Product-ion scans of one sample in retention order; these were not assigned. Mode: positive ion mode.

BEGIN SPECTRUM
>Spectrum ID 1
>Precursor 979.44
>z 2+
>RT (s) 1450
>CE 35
641.23  0.85
702.53  0.70
771.27  0.24
960.86  1.00
1501.72  0.38
END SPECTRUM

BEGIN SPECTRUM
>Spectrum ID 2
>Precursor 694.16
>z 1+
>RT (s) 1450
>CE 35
287.32  0.07
298.94  0.07
337.27  0.04
361.24  0.05
427.57  0.05
511.72  0.14
643.03  0.16
644.08  0.14
657.23  0.24
658.33  0.09
661.19  0.34
662.45  0.05
675.18  0.65
676.27  1.00
END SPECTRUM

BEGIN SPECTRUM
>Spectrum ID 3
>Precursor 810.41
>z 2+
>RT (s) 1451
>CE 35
308.29  0.05
555.36  0.04
665.84  0.12
666.52  0.15
680.09  0.76
681.03  0.11
722.67  0.29
727.75  0.07
736.31  0.94
737.03  1.00
787.85  0.20
788.51  0.21
793.40  0.15
801.73  0.10
994.39  0.09
1065.55  0.14
1066.57  0.06
1164.57  0.29
1165.51  0.16
1221.53  0.10
1222.64  0.07
END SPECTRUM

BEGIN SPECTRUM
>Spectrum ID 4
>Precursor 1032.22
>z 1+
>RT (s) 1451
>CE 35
399.27  0.70
679.69  0.97
855.69  0.86
901.33  1.00
911.25  0.73
END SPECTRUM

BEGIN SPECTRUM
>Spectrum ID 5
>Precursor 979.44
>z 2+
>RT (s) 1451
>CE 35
680.90  0.91
803.32  0.34
817.23  0.46
834.52  0.56
943.72  0.74
961.38  1.00
1092.41  0.48
END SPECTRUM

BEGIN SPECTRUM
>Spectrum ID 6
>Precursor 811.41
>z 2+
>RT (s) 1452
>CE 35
665.88  0.07
666.53  0.07
680.15  0.48
681.15  0.07
722.70  0.14
727.85  0.04
736.69  1.00
737.55  0.19
787.91  0.11
788.57  0.12
793.25  0.08
801.75  0.06
1065.52  0.06
1066.51  0.04
1164.47  0.14
1165.59  0.11
1221.54  0.07
1222.56  0.06
END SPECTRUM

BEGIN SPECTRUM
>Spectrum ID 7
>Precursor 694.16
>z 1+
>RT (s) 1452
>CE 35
311.16  0.05
517.49  0.06
536.40  0.04
643.17  0.11
644.17  0.07
657.24  0.25
658.39  0.14
659.30  0.04
661.13  0.18
662.40  0.05
675.11  1.00
676.24  0.49
END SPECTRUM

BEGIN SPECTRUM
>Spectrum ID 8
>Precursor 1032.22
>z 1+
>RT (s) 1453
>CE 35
590.16  0.18
654.45  0.12
734.19  0.35
735.98  1.00
782.08  0.39
END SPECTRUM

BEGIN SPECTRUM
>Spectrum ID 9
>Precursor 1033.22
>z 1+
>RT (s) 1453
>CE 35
663.34  0.14
811.15  0.24
984.42  1.00
985.53  0.08
1015.51  0.17
END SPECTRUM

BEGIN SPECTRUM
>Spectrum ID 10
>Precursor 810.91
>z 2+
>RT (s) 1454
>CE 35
665.81  0.08
666.51  0.06
680.03  0.53
680.95  0.05
722.67  0.14
727.98  0.05
736.57  1.00
737.46  0.09
788.12  0.18
793.20  0.08
994.51  0.04
1065.49  0.09
1066.45  0.04
1164.53  0.18
1165.49  0.08
1221.54  0.06
1222.53  0.05
END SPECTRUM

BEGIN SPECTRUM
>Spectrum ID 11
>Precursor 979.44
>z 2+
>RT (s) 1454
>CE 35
347.06  0.29
520.47  0.13
587.26  0.33
654.25  0.27
686.24  0.38
687.28  1.00
758.34  0.43
765.33  0.46
772.62  0.76
786.35  0.50
846.89  0.27
848.21  0.28
957.47  0.55
961.00  0.34
962.10  0.13
END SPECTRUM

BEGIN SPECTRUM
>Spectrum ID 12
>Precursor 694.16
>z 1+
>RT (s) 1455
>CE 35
287.45  0.07
625.21  0.04
643.18  0.21
644.38  0.12
657.33  0.21
658.40  0.08
661.17  0.23
662.42  0.12
675.17  1.00
676.18  0.42
END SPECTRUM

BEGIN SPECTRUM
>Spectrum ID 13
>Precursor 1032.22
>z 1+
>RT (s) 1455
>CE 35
528.29  0.78
856.12  0.52
986.16  1.00
END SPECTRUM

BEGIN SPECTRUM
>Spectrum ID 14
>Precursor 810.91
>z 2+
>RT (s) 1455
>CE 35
666.17  0.12
680.06  0.47
680.95  0.06
722.69  0.11
727.71  0.06
736.61  1.00
737.43  0.08
788.18  0.18
793.22  0.08
801.70  0.04
994.52  0.04
1065.45  0.07
1164.57  0.16
1165.54  0.09
1221.52  0.07
END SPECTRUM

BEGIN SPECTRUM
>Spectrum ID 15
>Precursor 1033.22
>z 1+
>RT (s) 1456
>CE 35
767.90  0.78
791.65  1.00
831.39  0.83
856.38  0.24
END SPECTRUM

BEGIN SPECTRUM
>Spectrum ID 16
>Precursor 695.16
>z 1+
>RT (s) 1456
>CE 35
271.89  0.32
322.06  0.05
344.59  0.08
347.03  0.04
453.42  0.04
480.05  0.27
491.92  0.07
493.26  0.07
519.17  0.30
524.37  0.57
538.34  0.36
597.61  0.17
610.56  0.08
625.86  0.20
633.32  0.24
644.15  0.48
651.29  0.15
659.21  1.00
663.35  0.44
675.73  0.16
677.13  0.83
END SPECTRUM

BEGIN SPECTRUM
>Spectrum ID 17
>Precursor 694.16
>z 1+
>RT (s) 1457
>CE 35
316.03  0.05
319.25  0.07
385.30  0.04
472.91  0.05
508.20  0.04
511.41  0.07
524.19  0.06
536.19  0.25
537.15  0.05
550.10  0.06
568.22  0.04
643.24  0.21
644.23  0.07
650.37  0.04
657.41  0.06
658.20  0.21
661.28  0.61
662.25  0.28
675.09  1.00
676.27  0.44
END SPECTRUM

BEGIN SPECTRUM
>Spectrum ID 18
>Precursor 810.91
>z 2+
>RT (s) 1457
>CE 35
666.08  0.11
680.07  0.56
681.01  0.06
722.39  0.07
723.21  0.06
727.64  0.04
736.62  1.00
737.46  0.09
788.16  0.15
793.61  0.08
994.42  0.04
1065.53  0.07
1164.55  0.18
1165.58  0.10
1221.64  0.08
1222.59  0.05
END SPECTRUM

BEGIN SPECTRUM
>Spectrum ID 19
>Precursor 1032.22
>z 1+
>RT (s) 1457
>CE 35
711.55  0.35
869.51  0.91
873.71  1.00
END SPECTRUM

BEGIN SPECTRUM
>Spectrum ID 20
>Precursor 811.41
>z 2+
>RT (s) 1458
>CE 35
665.77  0.05
666.40  0.06
667.05  0.04
680.24  0.56
681.00  0.15
722.78  0.17
728.24  0.05
736.76  1.00
737.54  0.26
788.37  0.18
788.97  0.06
793.32  0.07
794.15  0.08
801.74  0.08
1065.50  0.05
1066.47  0.04
1164.57  0.13
1165.60  0.14
1166.56  0.04
1221.51  0.06
1222.59  0.08
END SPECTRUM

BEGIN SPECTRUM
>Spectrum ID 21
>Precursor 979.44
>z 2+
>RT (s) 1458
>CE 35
295.28  0.06
329.31  0.10
331.83  0.06
530.26  0.05
598.11  0.41
626.09  0.11
802.45  0.09
805.95  0.08
817.55  0.08
818.66  0.22
847.88  0.08
848.53  0.83
905.98  0.28
947.53  0.22
1083.46  1.00
1333.08  0.10
1385.25  0.08
1404.56  0.09
1557.81  0.12
END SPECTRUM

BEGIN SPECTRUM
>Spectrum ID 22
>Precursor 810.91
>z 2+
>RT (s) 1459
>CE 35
665.80  0.06
666.45  0.07
679.84  0.29
680.47  0.27
722.46  0.09
723.08  0.06
727.79  0.05
736.58  1.00
737.42  0.13
787.87  0.15
788.66  0.09
793.15  0.10
793.96  0.05
994.41  0.05
1065.46  0.09
1164.54  0.14
1165.54  0.11
1221.57  0.08
1222.59  0.05
END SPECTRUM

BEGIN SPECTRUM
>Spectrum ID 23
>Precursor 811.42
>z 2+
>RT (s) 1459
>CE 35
666.11  0.14
680.13  0.45
680.99  0.11
722.40  0.06
723.15  0.10
727.83  0.05
736.65  1.00
737.49  0.26
788.27  0.20
789.05  0.06
793.27  0.07
802.05  0.04
1065.52  0.05
1066.46  0.04
1164.55  0.15
1165.57  0.10
1166.60  0.05
1221.58  0.05
1222.56  0.04
END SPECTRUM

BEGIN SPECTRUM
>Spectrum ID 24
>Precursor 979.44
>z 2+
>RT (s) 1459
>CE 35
482.09  0.22
498.58  0.44
640.81  0.24
697.47  0.53
719.44  0.28
749.04  0.37
758.68  1.00
771.31  0.29
799.31  0.42
810.38  0.43
811.36  0.37
848.40  0.20
867.28  0.24
902.94  0.32
915.72  0.48
924.24  0.36
925.53  0.69
1054.52  0.36
1076.95  0.20
1194.10  0.26
1391.38  0.40
1790.81  0.27
END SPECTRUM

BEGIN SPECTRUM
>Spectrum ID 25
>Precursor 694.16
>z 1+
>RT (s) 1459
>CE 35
293.09  0.09
319.50  0.11
325.41  0.09
424.04  0.12
428.62  0.10
504.35  0.08
523.23  0.08
536.16  0.61
537.24  0.42
551.30  0.12
567.15  0.11
625.96  0.24
643.30  0.23
644.26  0.27
648.24  0.08
657.52  0.31
658.39  0.21
661.26  0.63
662.21  0.54
671.02  0.09
675.12  0.61
676.24  1.00
END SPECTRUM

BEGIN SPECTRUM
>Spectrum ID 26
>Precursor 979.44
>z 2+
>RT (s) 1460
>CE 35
607.50  0.30
697.04  0.22
711.59  0.28
737.72  0.05
883.53  0.07
905.68  0.35
939.72  0.69
947.30  0.72
951.36  0.21
960.93  0.59
1077.30  0.66
1147.74  0.45
1261.84  0.59
1592.68  1.00
1864.57  0.31
END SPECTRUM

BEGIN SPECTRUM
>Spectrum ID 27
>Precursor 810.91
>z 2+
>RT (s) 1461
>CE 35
538.16  0.04
666.13  0.21
679.86  0.55
680.54  0.45
722.64  0.23
727.72  0.06
736.35  1.00
737.06  0.90
788.12  0.29
788.95  0.05
793.01  0.09
793.82  0.09
802.09  0.07
994.51  0.05
1065.42  0.10
1164.59  0.27
1165.58  0.14
1166.63  0.04
1221.54  0.12
1222.61  0.07
END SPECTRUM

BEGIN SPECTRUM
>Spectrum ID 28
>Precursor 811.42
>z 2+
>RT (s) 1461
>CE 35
666.18  0.14
680.29  0.55
681.09  0.12
722.75  0.08
723.53  0.07
736.35  0.18
737.04  1.00
788.27  0.15
788.96  0.05
793.63  0.08
802.18  0.10
1065.58  0.06
1066.51  0.06
1164.57  0.09
1165.55  0.17
1166.61  0.05
1221.68  0.04
1222.53  0.06
END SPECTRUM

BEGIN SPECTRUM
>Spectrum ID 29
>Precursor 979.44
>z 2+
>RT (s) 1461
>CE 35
536.42  0.20
607.22  0.21
636.04  0.24
672.41  0.14
679.27  0.21
696.46  0.12
729.21  0.13
781.08  0.27
802.36  0.31
808.56  0.22
809.55  0.18
810.55  0.19
873.72  0.17
911.18  0.37
928.13  0.27
945.85  0.51
1023.95  0.45
1069.70  0.59
1109.07  1.00
1129.84  0.21
1218.42  0.19
1254.51  0.13
END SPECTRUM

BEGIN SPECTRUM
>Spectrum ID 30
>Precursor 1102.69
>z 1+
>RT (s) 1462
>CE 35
339.21  0.09
391.39  0.06
485.33  0.22
486.35  0.20
487.27  0.08
505.35  0.05
598.34  0.04
599.20  0.05
607.30  0.10
608.40  0.08
647.30  0.32
648.36  0.34
665.32  1.00
666.33  0.96
874.67  0.06
892.28  0.11
893.46  0.10
971.65  0.07
989.48  0.04
1044.32  0.36
1083.69  0.09
1084.68  0.42
END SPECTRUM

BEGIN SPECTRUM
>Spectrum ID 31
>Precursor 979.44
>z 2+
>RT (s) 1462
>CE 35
405.64  0.31
443.12  0.16
516.57  0.16
554.06  0.61
649.41  1.00
652.31  0.47
798.97  0.27
801.09  0.63
803.56  0.28
847.56  0.23
871.90  0.29
893.56  0.16
905.32  0.20
947.47  0.68
961.12  0.12
1412.94  0.17
1425.88  0.36
1501.69  0.32
1503.51  0.14
END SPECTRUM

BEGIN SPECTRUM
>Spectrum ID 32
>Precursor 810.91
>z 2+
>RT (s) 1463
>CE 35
666.10  0.13
679.82  0.25
680.52  0.18
722.68  0.11
736.58  1.00
737.55  0.07
788.03  0.15
793.20  0.07
794.01  0.04
801.72  0.04
1065.48  0.07
1164.53  0.15
1165.61  0.09
1221.58  0.06
END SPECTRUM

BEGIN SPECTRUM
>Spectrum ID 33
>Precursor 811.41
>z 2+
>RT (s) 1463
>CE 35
666.30  0.12
680.23  0.42
681.05  0.13
722.81  0.14
723.68  0.05
728.41  0.05
736.78  1.00
737.44  0.37
788.30  0.15
789.11  0.10
793.79  0.11
802.04  0.06
1065.61  0.06
1066.50  0.07
1164.56  0.11
1165.46  0.16
1166.59  0.05
1221.64  0.04
1222.53  0.07
END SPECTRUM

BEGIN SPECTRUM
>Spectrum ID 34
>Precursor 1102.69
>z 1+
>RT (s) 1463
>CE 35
485.42  0.25
486.36  0.15
487.29  0.05
504.33  0.05
607.35  0.06
608.24  0.09
647.27  0.28
648.27  0.27
665.28  0.97
666.31  1.00
891.69  0.05
892.48  0.18
893.39  0.07
971.53  0.09
989.60  0.07
1043.45  0.09
1044.40  0.22
1083.60  0.11
1084.66  0.38
END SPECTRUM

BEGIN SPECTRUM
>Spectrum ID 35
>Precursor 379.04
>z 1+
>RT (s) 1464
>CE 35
310.14  0.39
311.02  1.00
END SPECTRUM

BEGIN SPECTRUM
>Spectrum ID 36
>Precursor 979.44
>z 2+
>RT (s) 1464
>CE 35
662.59  0.08
668.47  0.10
680.91  0.45
727.11  0.17
768.53  0.25
771.35  0.08
784.18  0.47
822.27  0.50
832.40  0.13
857.92  0.52
903.73  0.23
905.63  1.00
910.07  0.39
935.48  0.16
939.86  0.31
956.82  0.48
961.14  0.14
1019.33  0.41
1278.64  0.35
END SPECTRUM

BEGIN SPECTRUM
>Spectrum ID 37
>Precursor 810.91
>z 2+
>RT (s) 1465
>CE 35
308.16  0.05
665.84  0.11
666.61  0.10
680.09  0.81
681.04  0.07
722.61  0.20
727.69  0.09
736.34  1.00
737.03  0.73
788.14  0.31
793.18  0.12
793.97  0.05
801.71  0.04
994.39  0.05
1065.50  0.12
1066.46  0.04
1164.50  0.24
1165.53  0.15
1221.64  0.13
1222.56  0.06
END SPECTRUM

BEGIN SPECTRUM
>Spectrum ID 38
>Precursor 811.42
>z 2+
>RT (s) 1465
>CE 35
308.22  0.04
666.21  0.12
667.04  0.06
680.19  0.52
680.99  0.16
722.75  0.15
736.27  0.30
737.03  1.00
738.04  0.04
788.25  0.15
788.97  0.08
793.30  0.07
794.08  0.05
801.73  0.07
1065.40  0.08
1066.52  0.07
1164.57  0.10
1165.57  0.20
1166.57  0.07
1222.51  0.06
END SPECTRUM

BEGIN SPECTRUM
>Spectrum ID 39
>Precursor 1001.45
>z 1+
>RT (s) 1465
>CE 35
406.43  0.12
535.06  0.37
605.42  0.20
643.19  0.15
650.63  0.24
676.46  0.28
706.21  1.00
776.51  0.47
796.42  0.28
807.59  0.49
918.28  0.32
928.75  0.29
938.19  0.26
939.86  0.50
964.02  0.91
965.80  0.16
983.31  0.08
987.55  0.12
END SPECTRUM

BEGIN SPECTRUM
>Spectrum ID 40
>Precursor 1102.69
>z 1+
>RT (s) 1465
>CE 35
339.25  0.07
485.36  0.30
486.36  0.22
487.21  0.06
504.28  0.05
607.44  0.06
608.33  0.06
647.36  0.32
648.41  0.25
665.29  1.00
666.31  0.88
746.33  0.04
834.72  0.06
892.47  0.12
893.28  0.06
970.61  0.05
971.48  0.07
989.42  0.06
1043.44  0.08
1044.47  0.19
1083.77  0.17
1084.70  0.28
END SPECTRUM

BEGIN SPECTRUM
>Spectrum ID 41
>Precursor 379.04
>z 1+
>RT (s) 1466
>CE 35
310.13  0.37
311.04  1.00
END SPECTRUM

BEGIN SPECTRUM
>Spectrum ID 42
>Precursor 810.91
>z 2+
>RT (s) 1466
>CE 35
666.03  0.11
680.09  0.48
680.99  0.04
722.38  0.07
723.15  0.05
727.65  0.05
736.58  1.00
737.41  0.10
788.15  0.22
793.20  0.09
794.03  0.06
801.68  0.05
994.35  0.05
1065.50  0.10
1066.56  0.04
1164.53  0.17
1165.58  0.12
1221.54  0.08
END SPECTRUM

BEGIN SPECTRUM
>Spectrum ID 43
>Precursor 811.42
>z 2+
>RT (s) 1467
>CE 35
665.81  0.04
666.69  0.12
680.19  0.52
680.99  0.13
722.84  0.16
723.46  0.05
736.47  0.46
737.12  1.00
788.42  0.19
789.04  0.09
793.31  0.08
794.01  0.06
801.94  0.05
995.52  0.04
1065.58  0.06
1066.58  0.06
1164.56  0.11
1165.57  0.21
1166.61  0.05
1222.57  0.07
END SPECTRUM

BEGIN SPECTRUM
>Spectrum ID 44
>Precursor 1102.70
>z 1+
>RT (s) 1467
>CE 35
339.21  0.10
485.38  0.24
486.37  0.24
487.30  0.05
599.43  0.05
607.35  0.11
608.42  0.11
620.32  0.05
647.26  0.33
648.26  0.31
665.29  0.88
666.28  1.00
746.47  0.05
835.36  0.05
892.46  0.13
893.36  0.07
971.41  0.07
989.59  0.08
1043.39  0.06
1044.51  0.26
1083.58  0.09
1084.68  0.53
END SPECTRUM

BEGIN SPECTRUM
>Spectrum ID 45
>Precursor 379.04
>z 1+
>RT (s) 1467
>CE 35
309.99  0.31
310.96  1.00
END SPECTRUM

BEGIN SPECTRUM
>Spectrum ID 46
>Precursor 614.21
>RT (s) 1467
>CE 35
399.34  0.26
400.50  0.27
401.29  0.18
413.50  0.17
415.01  0.12
439.12  0.14
448.17  0.15
451.53  0.66
452.38  0.25
488.72  0.17
502.46  0.12
524.85  0.19
528.34  0.17
539.17  0.25
567.04  0.90
581.53  0.37
582.33  0.62
591.63  0.17
596.08  0.54
596.76  1.00
605.03  0.30
605.78  0.15
END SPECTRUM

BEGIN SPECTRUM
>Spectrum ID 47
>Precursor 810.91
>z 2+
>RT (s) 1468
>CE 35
666.04  0.11
680.04  0.44
680.91  0.04
722.56  0.07
727.93  0.06
736.63  1.00
737.50  0.06
788.10  0.18
793.18  0.07
794.01  0.04
1065.45  0.07
1164.52  0.17
1165.57  0.11
1221.52  0.07
END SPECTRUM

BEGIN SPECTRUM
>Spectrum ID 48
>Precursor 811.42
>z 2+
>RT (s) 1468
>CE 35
666.21  0.12
679.86  0.12
680.50  0.47
681.52  0.06
722.84  0.15
723.73  0.04
736.83  1.00
737.58  0.34
788.52  0.25
793.62  0.16
802.06  0.06
1065.55  0.05
1066.50  0.09
1164.58  0.09
1165.58  0.18
1166.58  0.06
1221.65  0.04
1222.67  0.08
END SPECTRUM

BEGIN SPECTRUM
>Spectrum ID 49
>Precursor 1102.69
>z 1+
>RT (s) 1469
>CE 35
339.29  0.07
485.33  0.26
486.31  0.23
504.27  0.06
514.44  0.05
599.30  0.05
607.36  0.08
608.26  0.08
647.31  0.26
648.27  0.16
665.28  1.00
666.28  0.83
745.31  0.06
746.30  0.05
892.33  0.11
893.24  0.05
971.48  0.11
989.43  0.07
1043.59  0.10
1044.58  0.18
1083.67  0.11
1084.55  0.34
END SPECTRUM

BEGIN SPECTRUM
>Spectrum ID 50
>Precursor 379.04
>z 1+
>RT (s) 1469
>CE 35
310.04  0.32
311.03  1.00
END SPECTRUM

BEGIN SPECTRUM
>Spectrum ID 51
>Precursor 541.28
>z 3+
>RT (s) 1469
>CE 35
491.58  0.14
510.07  0.10
526.06  0.06
680.14  0.05
736.79  1.00
737.45  0.21
END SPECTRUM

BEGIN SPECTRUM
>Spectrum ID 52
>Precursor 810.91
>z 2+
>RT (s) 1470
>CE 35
666.11  0.16
679.80  0.26
680.46  0.26
722.34  0.07
723.06  0.08
727.71  0.06
736.57  1.00
737.39  0.11
788.11  0.16
793.31  0.10
801.67  0.05
1065.56  0.07
1066.50  0.05
1164.54  0.18
1165.49  0.11
1221.50  0.05
END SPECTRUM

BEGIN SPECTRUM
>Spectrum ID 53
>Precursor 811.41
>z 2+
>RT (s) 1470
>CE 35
665.80  0.06
666.59  0.14
680.15  0.59
680.99  0.16
722.67  0.15
736.38  0.62
737.03  1.00
788.16  0.22
788.97  0.08
793.27  0.08
794.04  0.08
801.74  0.10
994.46  0.04
1065.51  0.08
1066.50  0.07
1164.51  0.18
1165.54  0.16
1166.61  0.05
1221.61  0.10
1222.63  0.07
END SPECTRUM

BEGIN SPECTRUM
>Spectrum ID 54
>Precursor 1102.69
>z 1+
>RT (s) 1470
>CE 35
339.22  0.06
485.40  0.27
486.30  0.13
504.27  0.08
598.33  0.05
607.28  0.13
608.39  0.07
647.25  0.33
648.26  0.16
665.26  1.00
666.39  0.58
746.36  0.04
834.29  0.05
891.35  0.07
892.31  0.12
970.52  0.06
971.50  0.07
989.50  0.05
1043.35  0.11
1044.46  0.19
1083.64  0.22
1084.68  0.33
END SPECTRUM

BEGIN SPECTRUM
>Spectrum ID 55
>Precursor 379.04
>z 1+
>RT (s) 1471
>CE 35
310.05  0.30
311.04  1.00
END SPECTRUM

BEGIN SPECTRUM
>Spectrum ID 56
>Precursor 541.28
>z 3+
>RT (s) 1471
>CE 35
491.51  0.16
509.90  0.09
526.00  0.06
680.34  0.05
736.89  1.00
END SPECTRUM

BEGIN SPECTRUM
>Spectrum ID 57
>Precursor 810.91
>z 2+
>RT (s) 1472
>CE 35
666.06  0.15
680.02  0.50
680.90  0.08
722.67  0.15
727.70  0.05
736.56  1.00
737.39  0.13
788.08  0.17
793.14  0.09
794.15  0.04
801.56  0.04
994.49  0.04
1065.58  0.07
1164.58  0.17
1165.54  0.09
1166.65  0.04
1221.51  0.09
1222.59  0.06
END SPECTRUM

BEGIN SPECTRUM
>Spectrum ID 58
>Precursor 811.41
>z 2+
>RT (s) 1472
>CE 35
666.09  0.11
679.89  0.24
680.62  0.36
722.70  0.12
736.70  1.00
737.59  0.20
787.84  0.07
788.54  0.15
794.13  0.06
801.76  0.10
994.49  0.05
1065.58  0.06
1066.53  0.05
1164.57  0.15
1165.57  0.13
1166.57  0.05
1221.62  0.05
1222.62  0.07
END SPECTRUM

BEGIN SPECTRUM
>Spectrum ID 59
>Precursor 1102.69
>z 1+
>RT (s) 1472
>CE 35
339.13  0.08
485.25  0.18
486.29  0.21
487.30  0.05
504.31  0.05
607.32  0.05
608.38  0.09
632.35  0.06
647.35  0.23
648.40  0.28
665.33  1.00
666.30  0.99
713.44  0.05
746.47  0.08
891.66  0.05
892.47  0.13
971.39  0.09
1043.45  0.06
1044.42  0.23
1074.51  0.06
1083.83  0.17
1084.71  0.43
END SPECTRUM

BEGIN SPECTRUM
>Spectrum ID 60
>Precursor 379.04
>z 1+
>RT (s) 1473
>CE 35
310.07  0.32
311.05  1.00
END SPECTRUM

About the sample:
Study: Comparison of leaf metabolites among spinach varieties 2
